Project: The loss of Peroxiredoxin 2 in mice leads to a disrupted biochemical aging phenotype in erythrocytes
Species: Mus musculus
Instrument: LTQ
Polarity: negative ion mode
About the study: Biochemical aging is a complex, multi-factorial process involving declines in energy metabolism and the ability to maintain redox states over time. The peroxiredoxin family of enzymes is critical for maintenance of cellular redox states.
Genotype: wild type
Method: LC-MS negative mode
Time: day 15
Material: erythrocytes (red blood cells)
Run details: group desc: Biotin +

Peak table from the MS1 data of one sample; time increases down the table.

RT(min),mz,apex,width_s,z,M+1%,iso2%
3.39,300.8,2.1e3,7,-,-,-
3.39,374.6,1.5e3,3,-,-,-
3.40,313.2,7.2e3,2,1,29,-
3.40,208.1,6.6e3,2,-,-,-
3.40,440.4,2.5e3,11,-,-,-
3.40,460.1,1.5e3,5,-,-,-
3.40,476.4,1.4e3,6,-,-,-
3.40,518.1,1.3e3,4,-,-,-
3.41,523.8,1.9e3,4,-,-,-
3.41,339.3,1.8e3,4,-,-,-
3.41,303.2,1.7e3,5,-,-,-
3.41,477.6,1.3e3,7,-,-,-
3.42,436.3,1.6e3,4,-,-,-
3.42,324.4,1.3e3,14,-,-,-
3.42,432.2,8.1e3,2,1,38,-
3.42,267.2,2.8e3,2,-,-,-
3.42,217.1,2.7e3,17,-,-,-
3.42,434.2,2.4e3,4,-,-,-
3.42,396.2,1.4e3,9,-,-,-
3.42,454.3,1.4e3,3,-,-,-
3.42,462.4,1.3e3,9,-,-,-
3.42,362.8,1.3e3,6,-,-,-
3.43,224.1,2.3e3,7,-,-,-
3.43,386.6,1.4e3,5,-,-,-
3.43,500.8,1.4e3,7,-,-,-
3.44,258.5,2.0e3,2,-,-,-
3.44,302.7,1.8e3,10,-,-,-
3.44,366.4,1.5e3,5,-,-,-
3.45,240.2,2.9e3,6,-,-,-
3.45,326.8,2.3e3,6,-,-,-
3.45,156.2,2.3e3,7,-,-,-
3.45,340.8,1.6e3,3,-,-,-
3.45,399.0,1.6e3,4,-,-,-
3.46,154.2,3.3e3,4,-,-,-
3.46,456.4,2.8e3,3,-,-,-
3.46,414.6,2.0e3,2,-,-,-
3.46,823.6,1.7e3,2,1,49,-
3.46,427.6,1.5e3,5,-,-,-
3.46,480.2,1.3e3,2,-,-,-
3.47,266.9,4.0e3,5,-,-,-
